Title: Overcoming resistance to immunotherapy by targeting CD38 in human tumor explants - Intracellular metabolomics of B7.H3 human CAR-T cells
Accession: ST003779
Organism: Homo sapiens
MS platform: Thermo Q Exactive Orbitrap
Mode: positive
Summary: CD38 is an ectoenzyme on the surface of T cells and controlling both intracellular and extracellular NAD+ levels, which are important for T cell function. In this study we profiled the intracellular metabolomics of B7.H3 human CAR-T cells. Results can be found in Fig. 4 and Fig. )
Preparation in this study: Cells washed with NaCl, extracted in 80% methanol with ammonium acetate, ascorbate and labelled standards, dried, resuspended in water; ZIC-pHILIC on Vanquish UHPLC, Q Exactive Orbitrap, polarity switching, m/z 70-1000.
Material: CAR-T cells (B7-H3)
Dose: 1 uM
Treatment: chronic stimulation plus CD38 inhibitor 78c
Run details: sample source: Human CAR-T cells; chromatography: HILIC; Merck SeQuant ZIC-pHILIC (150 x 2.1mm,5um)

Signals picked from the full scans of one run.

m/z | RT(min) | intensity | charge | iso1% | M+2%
163.080 | 4.27 | 6.8e5 | - | - | -
180.067 | 4.27 | 6.2e5 | - | - | -
258.074 | 4.27 | 5.6e5 | - | - | -
380.048 | 4.27 | 4.4e5 | - | - | -
143.075 | 4.27 | 3.6e5 | - | - | -
267.034 | 4.27 | 3.5e5 | - | - | -
495.076 | 4.27 | 3.4e5 | - | - | -
444.129 | 4.27 | 3.1e5 | - | - | -
307.026 | 4.29 | 9.5e5 | - | - | -
107.060 | 4.29 | 7.8e5 | - | - | -
385.150 | 4.29 | 6.7e5 | - | - | -
271.113 | 4.29 | 6.6e5 | - | - | -
301.075 | 4.29 | 5.9e5 | - | - | -
84.044 | 4.29 | 4.4e5 | - | - | -
660.159 | 4.29 | 4.1e5 | - | - | -
169.070 | 4.29 | 4.1e5 | - | - | -
275.087 | 4.29 | 3.8e5 | - | - | -
351.109 | 4.29 | 3.2e5 | - | - | -
659.162 | 4.29 | 3.0e5 | - | - | -
146.045 | 4.31 | 4.8e5 | - | - | -
391.102 | 4.31 | 4.3e5 | - | - | -
164.056 | 4.31 | 4.2e5 | - | - | -
285.059 | 4.31 | 2.4e5 | - | - | -
336.109 | 4.33 | 6.5e5 | - | - | -
331.131 | 4.33 | 6.3e5 | - | - | -
341.098 | 4.33 | 3.3e5 | - | - | -
103.039 | 4.33 | 2.7e5 | - | - | -
137.082 | 4.37 | 1.7e6 | - | - | -
168.066 | 4.37 | 1.3e6 | - | - | -
151.098 | 4.37 | 1.2e6 | - | - | -
123.067 | 4.37 | 1.0e6 | - | - | -
154.098 | 4.37 | 8.7e5 | - | - | -
192.087 | 4.37 | 8.0e5 | - | - | -
206.103 | 4.37 | 6.8e5 | - | - | -
128.082 | 4.37 | 5.4e5 | - | - | -
180.116 | 4.37 | 4.4e5 | - | - | -
327.130 | 4.37 | 4.1e5 | - | - | -
187.089 | 4.37 | 2.9e5 | - | - | -
316.150 | 4.37 | 2.6e5 | - | - | -
236.103 | 4.37 | 2.5e5 | - | - | -
143.076 | 4.39 | 6.1e5 | - | - | -
143.087 | 4.39 | 6.1e5 | - | - | -
237.087 | 4.39 | 2.9e5 | - | - | -
180.024 | 4.41 | 9.4e5 | - | - | -
137.059 | 4.41 | 5.9e5 | - | - | -
375.099 | 4.41 | 2.6e5 | - | - | -
148.982 | 4.41 | 2.4e5 | - | - | -
144.079 | 4.43 | 8.5e5 | - | - | -
74.060 | 4.43 | 4.7e5 | - | - | -
354.120 | 4.43 | 4.7e5 | - | - | -
221.059 | 4.43 | 2.4e5 | - | - | -
187.072 | 4.45 | 1.0e6 | - | - | -
363.107 | 4.45 | 4.0e5 | - | - | -
335.126 | 4.45 | 3.0e5 | - | - | -
127.039 | 4.46 | 4.7e5 | - | - | -
210.043 | 4.46 | 3.8e5 | - | - | -
122.071 | 4.48 | 2.4e6 | - | - | -
151.098 | 4.48 | 2.3e6 | - | - | -
136.087 | 4.48 | 2.2e6 | - | - | -
154.098 | 4.48 | 2.2e6 | - | - | -
220.118 | 4.48 | 2.1e6 | - | - | -
192.087 | 4.48 | 1.9e6 | - | - | -
123.067 | 4.48 | 1.7e6 | - | - | -
179.093 | 4.48 | 1.7e6 | - | - | -
113.071 | 4.48 | 1.6e6 | - | - | -
163.098 | 4.48 | 1.6e6 | - | - | -
193.109 | 4.48 | 1.6e6 | - | - | -
149.082 | 4.48 | 1.6e6 | - | - | -
152.082 | 4.48 | 1.5e6 | - | - | -
206.103 | 4.48 | 1.4e6 | - | - | -
175.098 | 4.48 | 1.3e6 | - | - | -
107.061 | 4.48 | 1.3e6 | - | - | -
155.093 | 4.48 | 1.2e6 | - | - | -
127.087 | 4.48 | 1.2e6 | - | - | -
167.093 | 4.48 | 1.1e6 | - | - | -
181.108 | 4.48 | 1.1e6 | - | - | -
217.120 | 4.48 | 1.1e6 | - | - | -
165.077 | 4.48 | 1.0e6 | - | - | -
194.104 | 4.48 | 1.0e6 | - | - | -
205.109 | 4.48 | 1.0e6 | - | - | -
170.093 | 4.48 | 9.8e5 | - | - | -
138.103 | 4.48 | 9.6e5 | - | - | -
164.093 | 4.48 | 9.3e5 | - | - | -
176.093 | 4.48 | 8.8e5 | - | - | -
259.129 | 4.48 | 8.7e5 | - | - | -
202.109 | 4.48 | 8.5e5 | - | - | -
126.103 | 4.48 | 8.5e5 | - | - | -
168.113 | 4.48 | 8.4e5 | - | - | -
199.072 | 4.48 | 8.3e5 | - | - | -
177.114 | 4.48 | 8.3e5 | - | - | -
178.109 | 4.48 | 8.2e5 | - | - | -
156.077 | 4.48 | 8.2e5 | - | - | -
218.103 | 4.48 | 7.6e5 | - | - | -
161.082 | 4.48 | 7.4e5 | - | - | -
141.077 | 4.48 | 7.3e5 | - | - | -
150.103 | 4.48 | 7.0e5 | - | - | -
145.097 | 4.48 | 6.5e5 | - | - | -
200.103 | 4.48 | 6.3e5 | - | - | -
153.077 | 4.48 | 6.1e5 | - | - | -
189.114 | 4.48 | 5.6e5 | - | - | -
131.082 | 4.48 | 5.6e5 | - | - | -
272.124 | 4.48 | 5.5e5 | - | - | -
134.071 | 4.48 | 5.4e5 | - | - | -
211.119 | 4.48 | 5.3e5 | - | - | -
216.125 | 4.48 | 5.2e5 | - | - | -
135.067 | 4.48 | 4.7e5 | - | - | -
246.135 | 4.48 | 3.9e5 | - | - | -
249.135 | 4.48 | 3.2e5 | - | - | -
203.093 | 4.48 | 3.2e5 | - | - | -
240.098 | 4.48 | 2.8e5 | - | - | -
247.115 | 4.48 | 2.8e5 | - | - | -
230.066 | 4.50 | 1.8e6 | 1 | 12 | -
261.108 | 4.50 | 1.5e6 | - | - | -
202.072 | 4.50 | 1.0e6 | - | - | -
191.093 | 4.50 | 6.8e5 | - | - | -
254.113 | 4.50 | 6.3e5 | - | - | -
218.153 | 4.50 | 3.5e5 | - | - | -
192.077 | 4.50 | 3.1e5 | - | - | -
282.109 | 4.52 | 6.9e5 | - | - | -
218.124 | 4.52 | 3.4e5 | - | - | -
164.118 | 4.54 | 1.6e6 | 1 | 11 | -
182.129 | 4.54 | 1.4e6 | - | - | -
340.114 | 4.54 | 7.8e5 | - | - | -
296.100 | 4.54 | 3.3e5 | - | - | -
117.080 | 4.54 | 3.3e5 | - | - | -
137.082 | 4.56 | 2.0e6 | - | - | -
141.066 | 4.56 | 1.8e6 | - | - | -
148.087 | 4.56 | 1.1e6 | - | - | -
164.082 | 4.56 | 9.6e5 | - | - | -
115.087 | 4.56 | 9.2e5 | - | - | -
139.098 | 4.56 | 8.9e5 | - | - | -
128.082 | 4.56 | 6.6e5 | - | - | -
123.067 | 4.56 | 6.3e5 | - | - | -
219.136 | 4.56 | 5.6e5 | - | - | -
102.066 | 4.56 | 4.7e5 | - | - | -
195.088 | 4.56 | 4.6e5 | - | - | -
222.098 | 4.56 | 3.9e5 | - | - | -
281.113 | 4.56 | 3.1e5 | - | - | -
166.072 | 4.58 | 2.5e5 | - | - | -
173.092 | 4.60 | 2.3e6 | 1 | 11 | -
129.104 | 4.60 | 6.0e5 | - | - | -
406.137 | 4.60 | 4.3e5 | - | - | -
289.077 | 4.60 | 2.5e5 | - | - | -
218.150 | 4.62 | 7.2e5 | - | - | -
218.130 | 4.62 | 6.7e5 | - | - | -
139.067 | 4.62 | 3.9e5 | - | - | -
233.163 | 4.62 | 3.9e5 | - | - | -
218.125 | 4.62 | 3.2e5 | - | - | -
113.023 | 4.62 | 2.7e5 | - | - | -
230.144 | 4.62 | 2.7e5 | - | - | -
261.048 | 4.62 | 2.5e5 | - | - | -
180.102 | 4.62 | 2.5e5 | - | - | -
212.103 | 4.64 | 2.2e6 | 1 | 15 | -
392.119 | 4.64 | 2.1e6 | 1 | 18 | -
352.064 | 4.64 | 1.4e6 | 1 | 16 | -
402.114 | 4.64 | 1.1e6 | 1 | 19 | -
271.045 | 4.64 | 6.6e5 | - | - | -
468.135 | 4.64 | 5.4e5 | 1 | 27 | -
306.082 | 4.64 | 4.9e5 | - | - | -
85.028 | 4.64 | 4.3e5 | - | - | -
145.105 | 4.64 | 4.1e5 | - | - | -
128.034 | 4.66 | 2.3e6 | 1 | 6 | -
118.082 | 4.66 | 9.4e5 | - | - | -
299.107 | 4.66 | 5.3e5 | - | - | -
111.055 | 4.68 | 1.8e6 | - | - | -
289.072 | 4.68 | 8.5e5 | - | - | -
289.069 | 4.68 | 7.7e5 | - | - | -
218.148 | 4.68 | 5.7e5 | - | - | -
115.063 | 4.68 | 3.5e5 | - | - | -
289.034 | 4.68 | 3.4e5 | - | - | -
212.165 | 4.68 | 2.5e5 | - | - | -
334.113 | 4.70 | 9.8e5 | - | - | -
162.113 | 4.70 | 7.7e5 | - | - | -
116.079 | 4.70 | 4.5e5 | - | - | -
292.063 | 4.70 | 2.8e5 | - | - | -
304.084 | 4.70 | 2.5e5 | - | - | -
333.019 | 4.70 | 2.4e5 | - | - | -
599.086 | 4.72 | 3.3e5 | - | - | -
300.278 | 4.72 | 2.6e5 | - | - | -
151.098 | 4.73 | 2.1e6 | - | - | -
179.093 | 4.73 | 1.6e6 | - | - | -
175.098 | 4.73 | 1.4e6 | - | - | -
123.067 | 4.73 | 1.3e6 | - | - | -
206.103 | 4.73 | 1.1e6 | - | - | -
217.120 | 4.73 | 1.1e6 | - | - | -
202.109 | 4.73 | 1.0e6 | - | - | -
194.104 | 4.73 | 9.8e5 | - | - | -
169.109 | 4.73 | 9.4e5 | - | - | -
155.093 | 4.73 | 9.2e5 | - | - | -
191.093 | 4.73 | 8.8e5 | - | - | -
167.093 | 4.73 | 8.8e5 | - | - | -
165.077 | 4.73 | 8.5e5 | - | - | -
181.109 | 4.73 | 8.1e5 | - | - | -
164.093 | 4.73 | 7.2e5 | - | - | -
177.114 | 4.73 | 6.8e5 | - | - | -
263.124 | 4.73 | 5.7e5 | - | - | -
246.135 | 4.73 | 5.0e5 | - | - | -
243.050 | 4.73 | 3.8e5 | - | - | -
235.069 | 4.73 | 3.4e5 | - | - | -
200.092 | 4.73 | 3.0e5 | - | - | -
111.081 | 4.75 | 2.1e6 | - | - | -
300.069 | 4.75 | 8.8e5 | - | - | -
298.112 | 4.75 | 4.2e5 | - | - | -
193.084 | 4.77 | 4.1e5 | - | - | -
241.155 | 4.79 | 1.7e6 | 1 | 15 | -
229.082 | 4.79 | 1.4e6 | 1 | 12 | -
305.077 | 4.79 | 6.5e5 | - | - | -
176.105 | 4.79 | 6.3e5 | - | - | -
339.130 | 4.79 | 4.2e5 | - | - | -
270.109 | 4.79 | 3.5e5 | - | - | -
136.087 | 4.83 | 2.1e6 | - | - | -
245.113 | 4.83 | 2.1e6 | - | - | -
193.109 | 4.83 | 2.1e6 | - | - | -
179.093 | 4.83 | 2.0e6 | - | - | -
163.098 | 4.83 | 1.8e6 | - | - | -
155.093 | 4.83 | 1.8e6 | - | - | -
198.088 | 4.83 | 1.6e6 | - | - | -
168.113 | 4.83 | 1.5e6 | - | - | -
167.093 | 4.83 | 1.4e6 | - | - | -
181.109 | 4.83 | 1.4e6 | - | - | -
111.092 | 4.83 | 1.4e6 | - | - | -
126.103 | 4.83 | 1.4e6 | - | - | -
139.098 | 4.83 | 1.3e6 | - | - | -
169.109 | 4.83 | 1.3e6 | - | - | -
165.114 | 4.83 | 1.3e6 | - | - | -
149.082 | 4.83 | 1.3e6 | - | - | -
170.093 | 4.83 | 1.3e6 | - | - | -
150.103 | 4.83 | 1.3e6 | - | - | -
156.077 | 4.83 | 1.3e6 | - | - | -
206.104 | 4.83 | 1.3e6 | - | - | -
123.067 | 4.83 | 1.2e6 | - | - | -
177.114 | 4.83 | 1.2e6 | - | - | -
138.103 | 4.83 | 1.2e6 | - | - | -
209.104 | 4.83 | 1.2e6 | - | - | -
128.082 | 4.83 | 1.2e6 | - | - | -
197.104 | 4.83 | 1.1e6 | - | - | -
194.104 | 4.83 | 1.1e6 | - | - | -
248.151 | 4.83 | 1.0e6 | - | - | -
232.119 | 4.83 | 9.9e5 | - | - | -
153.077 | 4.83 | 9.6e5 | - | - | -
115.087 | 4.83 | 9.6e5 | - | - | -
178.109 | 4.83 | 9.4e5 | - | - | -
202.109 | 4.83 | 9.0e5 | - | - | -
191.093 | 4.83 | 8.7e5 | - | - | -
164.093 | 4.83 | 8.6e5 | - | - | -
142.098 | 4.83 | 8.5e5 | - | - | -
141.077 | 4.83 | 8.5e5 | - | - | -
195.124 | 4.83 | 7.8e5 | - | - | -
195.088 | 4.83 | 7.8e5 | - | - | -
218.104 | 4.83 | 7.7e5 | - | - | -
205.109 | 4.83 | 7.4e5 | - | - | -
117.066 | 4.83 | 7.2e5 | - | - | -
131.082 | 4.83 | 7.1e5 | - | - | -
263.125 | 4.83 | 7.1e5 | - | - | -
178.098 | 4.83 | 7.1e5 | - | - | -
217.120 | 4.83 | 7.0e5 | - | - | -
204.124 | 4.83 | 6.5e5 | - | - | -
144.113 | 4.83 | 6.2e5 | - | - | -
222.098 | 4.83 | 6.0e5 | - | - | -
246.135 | 4.83 | 5.9e5 | - | - | -
134.071 | 4.83 | 5.7e5 | - | - | -
198.124 | 4.83 | 4.6e5 | - | - | -
177.077 | 4.83 | 4.3e5 | - | - | -
172.107 | 4.83 | 4.0e5 | - | - | -
255.109 | 4.83 | 3.7e5 | - | - | -
229.108 | 4.83 | 3.5e5 | - | - | -
168.150 | 4.83 | 3.2e5 | - | - | -
115.050 | 4.83 | 2.7e5 | - | - | -
264.108 | 4.83 | 2.7e5 | - | - | -
279.118 | 4.83 | 2.6e5 | - | - | -
246.098 | 4.83 | 2.5e5 | - | - | -
129.099 | 4.85 | 5.2e5 | - | - | -
227.066 | 4.85 | 2.5e5 | - | - | -
463.159 | 4.87 | 9.4e5 | - | - | -
229.155 | 4.87 | 6.3e5 | - | - | -
174.107 | 4.87 | 5.4e5 | - | - | -
152.108 | 4.89 | 1.7e6 | - | - | -
353.117 | 4.89 | 1.5e6 | - | - | -
158.090 | 4.89 | 1.1e6 | - | - | -
114.073 | 4.89 | 1.1e6 | - | - | -
176.107 | 4.89 | 9.9e5 | - | - | -
175.117 | 4.89 | 8.5e5 | - | - | -
103.054 | 4.89 | 7.8e5 | - | - | -
118.065 | 4.89 | 7.4e5 | - | - | -
128.107 | 4.89 | 6.9e5 | - | - | -
455.138 | 4.89 | 5.7e5 | - | - | -
112.112 | 4.89 | 5.5e5 | - | - | -
110.078 | 4.89 | 3.9e5 | - | - | -
309.127 | 4.89 | 3.4e5 | - | - | -
176.051 | 4.89 | 3.2e5 | - | - | -
144.081 | 4.89 | 3.1e5 | - | - | -
246.117 | 4.89 | 2.8e5 | - | - | -
338.108 | 4.89 | 2.5e5 | - | - | -
176.088 | 4.89 | 2.4e5 | - | - | -
252.098 | 4.89 | 2.4e5 | - | - | -
199.117 | 4.91 | 8.2e5 | - | - | -
278.113 | 4.91 | 7.3e5 | - | - | -
146.081 | 4.91 | 5.5e5 | - | - | -
156.037 | 4.91 | 3.5e5 | - | - | -
250.191 | 4.91 | 2.5e5 | - | - | -
140.079 | 4.93 | 1.3e6 | - | - | -
169.085 | 4.93 | 9.3e5 | - | - | -
129.100 | 4.93 | 7.2e5 | - | - | -
414.246 | 4.93 | 5.0e5 | - | - | -
256.093 | 4.93 | 3.5e5 | - | - | -
151.061 | 4.93 | 3.4e5 | - | - | -
127.098 | 4.93 | 3.3e5 | - | - | -
242.077 | 4.93 | 3.1e5 | - | - | -
202.129 | 4.93 | 2.4e5 | - | - | -
217.140 | 4.95 | 1.0e6 | - | - | -
158.045 | 4.95 | 8.3e5 | - | - | -
251.096 | 4.95 | 7.1e5 | - | - | -
158.064 | 4.95 | 4.8e5 | - | - | -
220.077 | 4.95 | 4.5e5 | - | - | -
286.187 | 4.95 | 3.5e5 | - | - | -
760.584 | 4.95 | 2.6e5 | - | - | -
98.071 | 4.99 | 2.1e6 | - | - | -
127.050 | 5.01 | 1.1e6 | - | - | -
176.107 | 5.01 | 5.0e5 | - | - | -
338.342 | 5.01 | 3.7e5 | - | - | -
287.087 | 5.02 | 1.3e6 | 1 | 20 | -
301.103 | 5.02 | 6.7e5 | - | - | -
174.048 | 5.02 | 4.5e5 | - | - | -
290.087 | 5.04 | 9.7e5 | - | - | -
291.081 | 5.04 | 3.0e5 | - | - | -
189.074 | 5.06 | 1.4e6 | - | - | -
242.114 | 5.08 | 1.2e6 | - | - | -
335.071 | 5.08 | 5.6e5 | - | - | -
213.104 | 5.08 | 3.8e5 | - | - | -
136.087 | 5.12 | 2.4e6 | - | - | -
171.077 | 5.12 | 2.0e6 | 1 | 9 | -
207.124 | 5.12 | 1.9e6 | - | - | -
193.109 | 5.12 | 1.8e6 | - | - | -
123.067 | 5.12 | 1.8e6 | - | - | -
163.098 | 5.12 | 1.8e6 | - | - | -
175.098 | 5.12 | 1.7e6 | - | - | -
149.082 | 5.12 | 1.7e6 | - | - | -
168.113 | 5.12 | 1.6e6 | - | - | -
220.119 | 5.12 | 1.6e6 | - | - | -
217.120 | 5.12 | 1.6e6 | - | - | -
206.104 | 5.12 | 1.5e6 | - | - | -
181.109 | 5.12 | 1.4e6 | - | - | -
155.093 | 5.12 | 1.4e6 | - | - | -
202.109 | 5.12 | 1.4e6 | - | - | -
127.087 | 5.12 | 1.3e6 | - | - | -
169.109 | 5.12 | 1.3e6 | - | - | -
194.104 | 5.12 | 1.3e6 | - | - | -
148.087 | 5.12 | 1.2e6 | - | - | -
150.103 | 5.12 | 1.2e6 | - | - | -
139.098 | 5.12 | 1.2e6 | - | - | -
111.092 | 5.12 | 1.2e6 | - | - | -
138.066 | 5.12 | 1.2e6 | - | - | -
164.082 | 5.12 | 1.2e6 | - | - | -
164.093 | 5.12 | 1.2e6 | - | - | -
232.119 | 5.12 | 1.1e6 | - | - | -
177.114 | 5.12 | 1.1e6 | - | - | -
167.093 | 5.12 | 1.1e6 | - | - | -
126.103 | 5.12 | 1.1e6 | - | - | -
156.077 | 5.12 | 1.1e6 | - | - | -
138.103 | 5.12 | 1.0e6 | - | - | -
178.109 | 5.12 | 1.0e6 | - | - | -
191.093 | 5.12 | 1.0e6 | - | - | -
205.109 | 5.12 | 1.0e6 | - | - | -
189.087 | 5.12 | 1.0e6 | - | - | -
165.077 | 5.12 | 9.9e5 | - | - | -
218.103 | 5.12 | 9.7e5 | - | - | -
161.082 | 5.12 | 9.4e5 | - | - | -
144.113 | 5.12 | 9.1e5 | - | - | -
209.104 | 5.12 | 9.0e5 | - | - | -
259.130 | 5.12 | 8.8e5 | - | - | -
157.097 | 5.12 | 8.3e5 | - | - | -
197.103 | 5.12 | 7.8e5 | - | - | -
183.124 | 5.12 | 7.6e5 | - | - | -
246.135 | 5.12 | 7.6e5 | - | - | -
232.094 | 5.12 | 7.6e5 | - | - | -
168.066 | 5.12 | 7.4e5 | - | - | -
192.087 | 5.12 | 7.4e5 | - | - | -
223.119 | 5.12 | 7.4e5 | - | - | -
115.087 | 5.12 | 7.3e5 | - | - | -
141.077 | 5.12 | 7.1e5 | - | - | -
195.124 | 5.12 | 7.0e5 | - | - | -
173.082 | 5.12 | 6.8e5 | - | - | -
256.130 | 5.12 | 6.3e5 | - | - | -
177.077 | 5.12 | 6.2e5 | - | - | -
180.113 | 5.12 | 6.1e5 | - | - | -
244.119 | 5.12 | 5.9e5 | - | - | -
214.108 | 5.12 | 5.7e5 | - | - | -
134.071 | 5.12 | 5.6e5 | - | - | -
108.056 | 5.12 | 5.0e5 | - | - | -
190.098 | 5.12 | 4.9e5 | - | - | -
221.103 | 5.12 | 4.6e5 | - | - | -
257.150 | 5.12 | 4.3e5 | - | - | -
257.094 | 5.12 | 4.2e5 | - | - | -
148.067 | 5.12 | 4.2e5 | - | - | -
293.124 | 5.12 | 3.9e5 | - | - | -
158.124 | 5.12 | 3.8e5 | - | - | -
120.102 | 5.12 | 3.6e5 | - | - | -
255.098 | 5.12 | 3.1e5 | - | - | -
175.072 | 5.12 | 3.1e5 | - | - | -
139.062 | 5.12 | 2.9e5 | - | - | -
